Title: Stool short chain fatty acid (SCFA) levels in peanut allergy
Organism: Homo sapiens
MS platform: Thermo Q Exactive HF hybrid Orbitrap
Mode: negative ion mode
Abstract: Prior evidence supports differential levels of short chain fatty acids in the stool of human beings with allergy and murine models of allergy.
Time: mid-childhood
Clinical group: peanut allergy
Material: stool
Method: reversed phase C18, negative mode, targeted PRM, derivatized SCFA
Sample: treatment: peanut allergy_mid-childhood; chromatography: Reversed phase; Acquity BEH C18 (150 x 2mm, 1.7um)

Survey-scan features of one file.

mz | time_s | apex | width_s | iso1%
349.030 | 590 | 6.7e3 | 2 | -
343.907 | 590 | 6.0e3 | 2 | -
439.004 | 590 | 7.5e3 | 6 | -
196.984 | 590 | 6.6e3 | 5 | -
443.866 | 590 | 6.3e3 | 2 | -
269.002 | 590 | 6.0e3 | 3 | -
249.964 | 590 | 5.9e3 | 4 | -
265.031 | 591 | 6.7e3 | 5 | -
174.997 | 591 | 1.1e4 | 13 | -
388.025 | 591 | 7.5e3 | 2 | -
164.895 | 591 | 6.5e3 | 3 | -
286.993 | 591 | 6.4e3 | 4 | -
168.030 | 591 | 6.1e3 | 5 | -
281.026 | 591 | 5.7e3 | 2 | -
366.979 | 591 | 2.0e4 | 3 | -
368.977 | 591 | 1.6e4 | 3 | -
338.077 | 591 | 1.3e4 | 3 | -
219.845 | 591 | 8.0e3 | 21 | -
350.859 | 591 | 7.0e3 | 3 | -
180.899 | 591 | 7.0e3 | 3 | -
258.982 | 591 | 6.0e3 | 2 | -
271.086 | 591 | 1.2e4 | 3 | -
197.061 | 591 | 8.2e3 | 3 | -
154.996 | 591 | 7.3e3 | 8 | -
382.995 | 591 | 7.0e3 | 4 | -
254.990 | 592 | 9.6e3 | 14 | -
316.094 | 592 | 7.8e3 | 2 | -
230.988 | 592 | 6.8e3 | 13 | -
449.277 | 592 | 6.7e3 | 2 | -
196.955 | 592 | 6.1e3 | 2 | -
170.987 | 592 | 1.0e4 | 13 | -
187.018 | 592 | 9.4e3 | 24 | -
273.919 | 592 | 9.3e3 | 33 | -
287.906 | 592 | 8.2e3 | 14 | -
302.992 | 592 | 6.5e3 | 4 | -
364.879 | 592 | 6.4e3 | 1 | -
186.998 | 592 | 6.0e3 | 3 | -
283.058 | 592 | 1.2e4 | 79 | -
191.020 | 592 | 6.6e3 | 6 | -
345.039 | 593 | 9.4e3 | 20 | -
345.019 | 593 | 7.9e3 | 15 | -
398.991 | 593 | 6.3e3 | 3 | -
425.026 | 593 | 7.4e3 | 11 | -
185.027 | 593 | 7.3e3 | 1 | -
377.045 | 593 | 7.1e3 | 3 | -
347.014 | 593 | 6.4e3 | 2 | -
362.942 | 593 | 6.0e3 | 2 | -
265.067 | 593 | 5.8e3 | 2 | -
186.929 | 593 | 5.6e3 | 2 | -
215.014 | 593 | 6.0e3 | 2 | -
245.002 | 594 | 1.3e4 | 32 | -
174.915 | 594 | 8.1e3 | 24 | -
367.041 | 594 | 7.4e3 | 8 | -
307.891 | 594 | 7.1e3 | 7 | -
172.830 | 594 | 9.4e3 | 42 | -
431.230 | 594 | 8.6e3 | 2 | -
352.989 | 594 | 8.0e3 | 4 | -
257.026 | 594 | 6.6e3 | 4 | -
199.002 | 594 | 5.9e3 | 4 | -
346.998 | 594 | 5.3e3 | 3 | -
359.999 | 594 | 7.8e3 | 5 | -
161.913 | 594 | 7.2e3 | 9 | -
318.876 | 594 | 6.9e3 | 3 | -
175.968 | 594 | 6.6e3 | 4 | -
397.011 | 595 | 6.5e3 | 3 | -
375.010 | 595 | 5.5e3 | 2 | -
154.928 | 595 | 7.0e3 | 5 | -
171.066 | 595 | 6.1e3 | 6 | -
174.926 | 595 | 7.0e3 | 9 | -
244.155 | 595 | 5.8e3 | 3 | -
375.240 | 595 | 1.0e4 | 2 | -
392.005 | 596 | 9.5e3 | 19 | -
219.045 | 596 | 8.0e3 | 7 | -
185.027 | 596 | 6.4e3 | 3 | -
466.998 | 596 | 5.9e3 | 2 | -
224.979 | 596 | 1.0e4 | 14 | -
306.999 | 596 | 1.3e4 | 51 | -
273.001 | 596 | 1.1e4 | 19 | -
405.001 | 596 | 7.9e3 | 9 | -
277.012 | 596 | 7.7e3 | 8 | -
221.903 | 596 | 7.4e3 | 7 | -
445.013 | 596 | 7.1e3 | 4 | -
187.873 | 596 | 6.8e3 | 2 | -
250.145 | 596 | 5.8e3 | 2 | -
227.967 | 596 | 5.7e3 | 4 | -
164.928 | 596 | 1.3e4 | 10 | -
251.093 | 596 | 1.0e4 | 11 | -
401.026 | 596 | 8.2e3 | 8 | -
245.005 | 596 | 6.7e3 | 2 | -
260.005 | 596 | 5.7e3 | 2 | -
377.025 | 597 | 6.6e3 | 3 | -
349.030 | 597 | 6.5e3 | 3 | -
459.048 | 597 | 5.7e3 | 3 | -
336.177 | 597 | 1.3e4 | 6 | -
236.979 | 597 | 8.2e3 | 9 | -
270.982 | 597 | 7.5e3 | 8 | -
361.014 | 597 | 7.4e3 | 10 | -
214.994 | 597 | 7.0e3 | 8 | -
376.904 | 597 | 5.9e3 | 2 | -
316.987 | 597 | 9.7e3 | 13 | -
164.046 | 597 | 7.6e3 | 3 | -
477.039 | 597 | 6.8e3 | 11 | -
161.893 | 597 | 6.6e3 | 7 | -
235.991 | 598 | 1.5e4 | 20 | -
289.008 | 598 | 8.2e3 | 1 | -
242.990 | 598 | 6.9e3 | 6 | -
174.998 | 598 | 6.7e3 | 2 | -
153.868 | 598 | 6.3e3 | 2 | -
362.942 | 598 | 6.1e3 | 2 | -
162.838 | 598 | 8.3e3 | 26 | -
295.002 | 598 | 7.9e3 | 7 | -
229.901 | 598 | 7.2e3 | 6 | -
186.998 | 598 | 5.3e3 | 2 | -
425.026 | 598 | 8.0e3 | 9 | -
329.008 | 598 | 7.7e3 | 5 | -
303.218 | 598 | 1.3e4 | 4 | -
394.977 | 598 | 8.8e3 | 4 | -
256.939 | 598 | 7.9e3 | 7 | -
353.093 | 599 | 1.2e4 | 3 | -
345.039 | 599 | 7.6e3 | 10 | -
347.014 | 599 | 7.5e3 | 6 | -
251.052 | 599 | 6.2e3 | 10 | -
328.987 | 599 | 5.7e3 | 1 | -
307.088 | 599 | 1.2e4 | 3 | -
443.866 | 599 | 8.6e3 | 4 | -
203.014 | 599 | 7.5e3 | 4 | -
388.987 | 599 | 6.5e3 | 2 | -
356.980 | 599 | 6.7e3 | 3 | -
153.868 | 599 | 6.2e3 | 2 | -
176.952 | 600 | 6.9e3 | 4 | -
322.887 | 600 | 6.8e3 | 4 | -
329.044 | 600 | 6.1e3 | 3 | -
342.822 | 600 | 2.4e4 | 4 | -
311.834 | 600 | 9.7e3 | 29 | -
397.011 | 600 | 7.3e3 | 2 | -
429.001 | 600 | 7.2e3 | 2 | -
196.984 | 600 | 6.2e3 | 2 | -
495.030 | 600 | 9.2e3 | 8 | -
434.992 | 600 | 5.8e3 | 2 | -
212.998 | 600 | 8.1e3 | 11 | -
286.993 | 600 | 6.0e3 | 3 | -
280.983 | 601 | 2.4e4 | 6 | -
305.003 | 601 | 8.2e3 | 2 | -
393.020 | 601 | 8.5e3 | 22 | -
192.945 | 601 | 8.4e3 | 11 | -
180.899 | 601 | 6.8e3 | 5 | -
342.984 | 601 | 6.3e3 | 5 | -
389.026 | 601 | 6.3e3 | 3 | -
317.831 | 601 | 8.2e3 | 6 | -
477.039 | 601 | 7.2e3 | 2 | -
234.158 | 601 | 6.4e3 | 5 | -
261.017 | 602 | 7.2e3 | 2 | -
208.073 | 602 | 6.8e3 | 4 | -
221.903 | 602 | 6.2e3 | 4 | -
185.027 | 602 | 8.3e3 | 4 | -
219.009 | 602 | 6.7e3 | 4 | -
409.031 | 602 | 7.2e3 | 3 | -
298.888 | 602 | 7.1e3 | 2 | -
302.992 | 602 | 6.9e3 | 8 | -
161.913 | 602 | 6.2e3 | 3 | -
211.019 | 602 | 6.0e3 | 3 | -
256.102 | 602 | 1.2e4 | 4 | -
285.127 | 602 | 8.6e3 | 5 | -
219.045 | 602 | 8.5e3 | 4 | -
345.019 | 602 | 7.6e3 | 14 | -
377.045 | 602 | 6.3e3 | 2 | -
379.004 | 603 | 8.8e3 | 10 | -
228.964 | 603 | 8.4e3 | 4 | -
249.964 | 603 | 8.0e3 | 3 | -
293.023 | 603 | 6.3e3 | 4 | -
208.036 | 603 | 7.6e3 | 2 | -
397.011 | 603 | 7.3e3 | 2 | -
203.014 | 603 | 7.1e3 | 3 | -
375.029 | 603 | 7.1e3 | 3 | -
362.942 | 603 | 6.2e3 | 3 | -
251.032 | 603 | 9.7e3 | 42 | -
212.997 | 603 | 8.0e3 | 10 | -
248.080 | 603 | 7.3e3 | 2 | -
329.044 | 603 | 6.6e3 | 3 | -
166.014 | 604 | 7.4e3 | 6 | -
199.000 | 604 | 7.3e3 | 5 | -
184.895 | 604 | 6.4e3 | 3 | -
259.934 | 604 | 8.1e3 | 14 | -
375.879 | 604 | 7.5e3 | 12 | -
415.059 | 604 | 6.4e3 | 5 | -
341.096 | 604 | 1.7e4 | 3 | -
174.998 | 604 | 9.2e3 | 5 | -
495.030 | 604 | 8.4e3 | 13 | -
174.914 | 604 | 6.5e3 | 6 | -
227.967 | 604 | 6.3e3 | 4 | -
368.115 | 604 | 9.7e3 | 1 | -
243.947 | 604 | 8.2e3 | 15 | -
289.008 | 604 | 7.0e3 | 3 | -
242.875 | 604 | 6.9e3 | 15 | -
443.867 | 604 | 6.6e3 | 2 | -
217.854 | 604 | 5.7e3 | 3 | -
330.085 | 605 | 2.6e4 | 3 | -
220.984 | 605 | 1.3e4 | 17 | -
170.987 | 605 | 1.2e4 | 9 | -
399.027 | 605 | 8.9e3 | 15 | -
